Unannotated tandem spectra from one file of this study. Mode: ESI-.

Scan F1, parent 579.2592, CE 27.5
strong (>30%): 61.987 96.959 123.008 124.016 125.024 417.229
medium (5-30%): 59.013 78.958 95.013 111.008 253.094 287.076 307.192 574.268

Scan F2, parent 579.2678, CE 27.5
strong (>30%): 59.013 71.013 73.028 85.029 101.024 113.024 373.224 519.279
medium (5-30%): 83.013 89.023 99.008 161.045 387.205 520.282

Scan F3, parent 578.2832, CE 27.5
strong (>30%): 61.987

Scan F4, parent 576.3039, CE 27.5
strong (>30%): 61.987

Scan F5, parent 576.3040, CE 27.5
strong (>30%): 61.987
weak (<5%): 80.964

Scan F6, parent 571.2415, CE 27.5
strong (>30%): 167.035
medium (5-30%): 152.011
weak (<5%): 168.038

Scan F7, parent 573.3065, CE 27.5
strong (>30%): 537.330 573.306
medium (5-30%): 59.013 61.987 89.024 96.959 368.067 538.334
weak (<5%): 71.013 84.044 144.012 188.003 347.114 375.276

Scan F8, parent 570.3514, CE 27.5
strong (>30%): 61.987

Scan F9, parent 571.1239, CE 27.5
strong (>30%): 59.013 61.987 213.103 285.125 373.094
medium (5-30%): 122.061 160.064 241.135 267.151 286.129 317.141 343.047 358.070 553.243

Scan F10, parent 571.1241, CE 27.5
strong (>30%): 61.987 343.047 373.094
medium (5-30%): 59.013 96.959 236.072 285.004 344.051 358.071 374.098
weak (<5%): 71.013 145.029 285.124 359.076

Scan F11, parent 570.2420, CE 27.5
strong (>30%): 61.987

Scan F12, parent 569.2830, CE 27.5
strong (>30%): 61.987 87.044 509.261
medium (5-30%): 59.013 71.013 73.028 85.029 89.023 101.024 125.024 407.208 510.266
weak (<5%): 113.023 171.103

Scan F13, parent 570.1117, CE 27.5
strong (>30%): 61.987
medium (5-30%): 315.016 330.039 345.062 359.150 373.167 507.113
weak (<5%): 71.013

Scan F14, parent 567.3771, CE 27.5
strong (>30%): 61.987 507.355
medium (5-30%): 59.013 71.013 73.028 85.028 101.024 113.024 508.358
weak (<5%): 161.045 243.197

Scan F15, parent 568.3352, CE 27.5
strong (>30%): 61.987
medium (5-30%): 508.358

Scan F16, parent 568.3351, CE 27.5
strong (>30%): 61.987

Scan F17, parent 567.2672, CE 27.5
strong (>30%): 59.013 71.013 89.023 101.024 149.045
medium (5-30%): 61.987 73.028 85.029 99.008 113.024 131.034 161.045 191.056 221.067

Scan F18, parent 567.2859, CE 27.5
strong (>30%): 80.964 567.286
medium (5-30%): 71.013 79.956 94.980 122.975 148.991 152.986 164.986 225.008
weak (<5%): 78.985 125.024 134.975 267.234

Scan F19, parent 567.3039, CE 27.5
strong (>30%): 61.987 71.013 507.282
medium (5-30%): 59.013 73.028 85.028 89.023 99.008 101.024 113.024 161.045 375.240 387.146 508.286

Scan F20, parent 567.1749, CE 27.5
strong (>30%): 149.995 459.116
medium (5-30%): 95.013 107.013 123.008 125.024 137.024 151.003 168.006 169.014 193.014 387.100 460.120 540.153

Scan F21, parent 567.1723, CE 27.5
strong (>30%): 149.995 387.099 459.116
medium (5-30%): 59.013 61.987 125.024 137.024 151.003 168.006 169.014 175.040 360.088 460.120 540.152

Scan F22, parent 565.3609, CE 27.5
strong (>30%): 59.013 61.987 71.013 89.023 101.024 113.024 163.040 178.063 193.087 505.339
medium (5-30%): 85.029 119.034 161.045 179.055

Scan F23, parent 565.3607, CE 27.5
strong (>30%): 59.013 61.987 71.013 89.023 101.024 163.040 178.063 193.087 505.339
medium (5-30%): 85.028 113.024 119.034 161.045 343.083

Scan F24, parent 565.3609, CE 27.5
strong (>30%): 59.013 71.013 505.340
medium (5-30%): 61.987 73.028 83.013 85.028 89.023 101.023 113.024 161.045 506.343
weak (<5%): 99.008 343.286

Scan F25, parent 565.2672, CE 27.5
strong (>30%): 160.016 175.040 565.267
medium (5-30%): 132.021 134.037 176.043 193.050
weak (<5%): 133.029 161.020

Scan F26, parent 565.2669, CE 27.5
strong (>30%): 160.016 175.040 565.267
medium (5-30%): 132.021 134.037 176.043 193.050
weak (<5%): 71.013 133.029 161.020

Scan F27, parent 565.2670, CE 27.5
strong (>30%): 160.016 175.040 565.267
medium (5-30%): 132.021 134.037 176.043 193.050
weak (<5%): 61.987 71.013 161.020

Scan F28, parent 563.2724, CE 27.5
strong (>30%): 59.013 71.013 160.016 175.040 503.251
medium (5-30%): 73.028 85.029 89.023 101.023 113.024 134.037 193.051 371.209 504.254

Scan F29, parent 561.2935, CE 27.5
strong (>30%): 59.013 71.013 101.024 355.214 501.271
medium (5-30%): 61.987 73.028 83.013 85.028 89.023 113.024 161.045 171.102 502.274

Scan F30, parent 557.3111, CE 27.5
strong (>30%): 329.031 344.054 359.078 521.131 521.334 557.311
medium (5-30%): 59.013 125.024 270.016 301.036 330.034 345.059 360.082 522.136

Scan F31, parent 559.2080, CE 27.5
strong (>30%): 80.964 559.208
medium (5-30%): 79.956 94.980 152.986 164.986 225.008
weak (<5%): 71.013 78.985 122.975 134.975 148.991 206.997 299.045

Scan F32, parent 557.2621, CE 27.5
strong (>30%): 167.035
medium (5-30%): 152.011
weak (<5%): 111.008 168.038

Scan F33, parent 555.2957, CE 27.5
strong (>30%): 61.987 519.319 555.296
medium (5-30%): 59.013 71.013 125.023 146.036 150.032 153.055 165.055 179.071 345.136 375.145 520.321

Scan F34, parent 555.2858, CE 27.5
strong (>30%): 80.964 555.286
medium (5-30%): 71.013 78.985 79.956 94.980 148.991 152.986 164.986 225.007
weak (<5%): 122.975 125.024 134.975 206.997

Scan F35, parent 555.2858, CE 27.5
strong (>30%): 80.964 555.286
medium (5-30%): 71.013 78.985 79.956 94.980 148.991 152.986 164.986 225.007
weak (<5%): 122.975 125.024 134.975 299.045

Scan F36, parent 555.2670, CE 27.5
strong (>30%): 150.032 165.055 195.066 209.118 359.151 507.204
medium (5-30%): 59.013 109.029 149.024 151.040 227.129 253.093 344.126 508.207

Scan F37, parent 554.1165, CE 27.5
strong (>30%): 61.987

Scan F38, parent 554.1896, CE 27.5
strong (>30%): 61.987
medium (5-30%): 374.155

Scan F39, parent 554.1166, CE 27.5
strong (>30%): 61.987
medium (5-30%): 299.021 314.044 329.067

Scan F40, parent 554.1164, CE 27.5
strong (>30%): 61.987 299.021 314.044 329.068 491.121
medium (5-30%): 59.013 162.020 271.026 300.024 313.036 315.049 330.070 492.123

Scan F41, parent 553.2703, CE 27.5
strong (>30%): 80.964 553.270
medium (5-30%): 71.013 78.985 79.956 94.980 122.975 148.991 152.986 164.986 225.008
weak (<5%): 106.980 134.975 253.217

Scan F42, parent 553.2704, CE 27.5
strong (>30%): 80.964 553.270
medium (5-30%): 71.013 79.956 94.980 148.991 152.986 164.986 225.008
weak (<5%): 78.985 122.975 125.024 134.975 253.217

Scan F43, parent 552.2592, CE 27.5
strong (>30%): 78.958 152.995 465.227
medium (5-30%): 96.969 552.260
weak (<5%): 61.987 171.006 466.230

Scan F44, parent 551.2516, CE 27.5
strong (>30%): 161.024 551.251
medium (5-30%): 133.029 135.045
weak (<5%): 162.027 179.035

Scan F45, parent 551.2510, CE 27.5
strong (>30%): 133.029 161.024 551.251
medium (5-30%): 135.045
weak (<5%): 162.027

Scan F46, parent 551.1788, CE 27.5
strong (>30%): 135.008 153.019
medium (5-30%): 91.018 109.029 443.120
weak (<5%): 65.039 243.067

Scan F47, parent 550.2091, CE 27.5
strong (>30%): 128.035 143.046 306.077
medium (5-30%): 58.029 74.024 86.024 99.055 160.007 179.046 210.088 254.079 272.090 288.067 550.210

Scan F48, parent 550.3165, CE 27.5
strong (>30%): 78.958 325.239 550.316
medium (5-30%): 61.987 96.969 122.985 152.995 242.080 293.213 311.224 326.243 465.226
weak (<5%): 209.155 491.243

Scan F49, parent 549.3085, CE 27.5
strong (>30%): 197.118 241.108
medium (5-30%): 179.108 242.112 549.309

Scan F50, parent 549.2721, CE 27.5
strong (>30%): 160.016 175.040 549.272
medium (5-30%): 59.013 61.987 132.021 134.037 152.995 176.043 193.051
weak (<5%): 71.013 78.958 101.023 133.029

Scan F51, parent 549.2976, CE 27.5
strong (>30%): 96.959
weak (<5%): 78.958

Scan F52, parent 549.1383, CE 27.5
strong (>30%): 61.987
medium (5-30%): 167.035

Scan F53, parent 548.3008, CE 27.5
strong (>30%): 78.958 122.985 323.224 548.301
medium (5-30%): 96.969 152.995 242.080 291.197 305.213 324.227 463.212 489.227
weak (<5%): 125.060 309.207

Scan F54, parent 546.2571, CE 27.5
strong (>30%): 61.987
medium (5-30%): 191.056 309.208
weak (<5%): 311.223

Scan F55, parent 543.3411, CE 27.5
strong (>30%): 72.992 83.049 88.987 91.003 96.959 447.298 449.315 450.317 451.330 465.310
medium (5-30%): 61.987 81.033 225.161 333.230

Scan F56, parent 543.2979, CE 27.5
strong (>30%): 59.013

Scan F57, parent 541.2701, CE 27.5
strong (>30%): 80.964 541.270
medium (5-30%): 71.013 78.985 79.956 94.980 152.985 164.986 225.008
weak (<5%): 122.975 125.023 134.975 148.991 299.044

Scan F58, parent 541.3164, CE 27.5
strong (>30%): 61.987 541.318
medium (5-30%): 59.013 71.013 89.023 101.023 179.034 209.118 285.079 305.177 379.213 505.341
weak (<5%): 113.024 506.340

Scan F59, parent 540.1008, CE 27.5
strong (>30%): 59.013 61.987 71.013 271.026 299.021 315.052 377.292 477.105
medium (5-30%): 85.028 89.023 101.024 300.027 462.083 478.109

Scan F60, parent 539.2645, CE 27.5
strong (>30%): 311.224 539.264
medium (5-30%): 78.958 152.995 195.139 293.213 312.228
weak (<5%): 167.143

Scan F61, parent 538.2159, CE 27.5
strong (>30%): 61.987

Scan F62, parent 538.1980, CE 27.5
strong (>30%): 80.964 511.187 538.198
medium (5-30%): 59.013 71.013 78.985 79.956 94.980 122.975 148.991 152.986 164.986 211.134 225.007

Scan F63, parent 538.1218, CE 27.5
strong (>30%): 61.987

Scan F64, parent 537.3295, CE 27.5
strong (>30%): 537.330
medium (5-30%): 59.013 71.013 80.964 85.028 101.023 169.050 225.008 375.073 511.187
weak (<5%): 89.023 94.980 113.024 139.040

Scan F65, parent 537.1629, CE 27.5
strong (>30%): 153.019 175.003 190.027 205.051 367.104 537.163
medium (5-30%): 59.013 71.013 89.023 101.023 139.003 149.024 154.027 169.050

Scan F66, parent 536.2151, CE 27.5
strong (>30%): 147.032 162.019
medium (5-30%): 135.008 146.024 297.062 329.139 338.140 356.151 536.215
weak (<5%): 59.013 71.013 118.029 161.012 163.023

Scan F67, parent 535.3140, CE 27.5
strong (>30%): 61.987 535.314
medium (5-30%): 59.013 71.013 101.023 128.992
weak (<5%): 68.024 357.265

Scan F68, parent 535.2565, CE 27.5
strong (>30%): 145.029 385.130 535.254
medium (5-30%): 59.013 71.013 117.034 119.049 161.024 163.040 355.083 370.107 386.134
weak (<5%): 146.033 325.109

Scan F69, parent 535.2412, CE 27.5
strong (>30%): 59.013 89.023 101.024 163.061 167.107 247.083
medium (5-30%): 71.013 73.028 85.029 103.039 119.034 191.108 205.072 307.104

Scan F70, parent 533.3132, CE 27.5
strong (>30%): 152.995 179.107 197.118 241.108 309.208 533.313
medium (5-30%): 69.033 78.958 125.097 151.112 161.097 196.895 223.098 291.197

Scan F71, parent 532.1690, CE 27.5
strong (>30%): 59.013 89.023 179.056
medium (5-30%): 71.013 101.024 113.024 119.034 161.045
weak (<5%): 143.035

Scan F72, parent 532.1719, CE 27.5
strong (>30%): 68.024
medium (5-30%): 59.013 71.013 89.023 126.995 403.117

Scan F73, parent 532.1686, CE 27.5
strong (>30%): 115.076 205.072
medium (5-30%): 72.992 99.081 129.055 143.071 206.075

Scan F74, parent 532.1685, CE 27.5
strong (>30%): 72.992 115.076 129.055 143.071 205.072
medium (5-30%): 99.081 113.060 159.066
weak (<5%): 206.075

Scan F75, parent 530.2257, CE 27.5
strong (>30%): 61.987

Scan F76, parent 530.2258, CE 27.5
strong (>30%): 61.987

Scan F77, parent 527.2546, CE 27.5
strong (>30%): 80.964 527.255
medium (5-30%): 71.013 78.985 79.956 94.980 145.029 148.991 152.986 164.986 225.008
weak (<5%): 122.975 125.024 134.975

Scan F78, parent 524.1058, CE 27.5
strong (>30%): 61.987

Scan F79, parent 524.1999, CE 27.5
strong (>30%): 61.987

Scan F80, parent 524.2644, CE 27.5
strong (>30%): 185.118 197.118 327.219 524.264
medium (5-30%): 61.987 78.958 129.091 141.092 155.107 171.102 209.118 214.049 291.198 309.208

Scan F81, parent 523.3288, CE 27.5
strong (>30%): 169.123 213.113 309.208
medium (5-30%): 151.112 170.126 214.117 291.197 523.324
weak (<5%): 327.219

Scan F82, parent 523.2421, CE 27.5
strong (>30%): 71.013 463.220
medium (5-30%): 59.013 73.028 85.028 89.023 99.008 101.024 113.024 161.045 177.997 331.177 344.025 464.223

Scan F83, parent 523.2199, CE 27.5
strong (>30%): 361.167 523.220
medium (5-30%): 59.013 71.013 85.029 89.023 101.024 121.029 122.037 165.055 346.143 362.170 463.219
weak (<5%): 147.045

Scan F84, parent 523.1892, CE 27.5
strong (>30%): 80.964 523.187
medium (5-30%): 59.013 71.013 79.956 94.980 101.024 148.991 152.986 164.986 225.008
weak (<5%): 78.985 85.029 122.975

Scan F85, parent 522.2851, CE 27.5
strong (>30%): 78.958 152.995
medium (5-30%): 96.969 435.253 522.285

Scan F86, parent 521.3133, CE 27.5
strong (>30%): 169.123 213.113 289.182 307.192
medium (5-30%): 151.112 170.127 185.118 191.144 214.117 245.192 308.195 325.202
weak (<5%): 290.186 521.313

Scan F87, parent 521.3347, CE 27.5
strong (>30%): 59.013 71.013 359.078 521.334
medium (5-30%): 73.028 85.029 89.023 101.024 113.024 293.089 329.031 343.047 344.054 359.281

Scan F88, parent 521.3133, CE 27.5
strong (>30%): 169.123 213.113 307.192
medium (5-30%): 78.958 151.112 152.995 170.126 214.117 245.191 289.182
weak (<5%): 521.317

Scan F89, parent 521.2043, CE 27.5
strong (>30%): 341.104 371.151
medium (5-30%): 59.013 71.013 88.987 89.023 270.090 285.114 298.085 325.108 326.080 342.107 356.127 372.155

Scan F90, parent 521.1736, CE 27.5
strong (>30%): 179.056
medium (5-30%): 75.008 143.034 191.056
weak (<5%): 59.013 71.013 87.008 96.969 161.045

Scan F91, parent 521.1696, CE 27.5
strong (>30%): 160.016 175.040 337.094 521.165
medium (5-30%): 59.013 71.013 96.959 101.024 132.021 134.037 153.019 153.055 168.042 193.050

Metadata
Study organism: Macadamia ternifolia
MS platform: Q Exactive
Title: Reference metabolome of Macadamia ternifolia, several tissues, redundant spectra removed
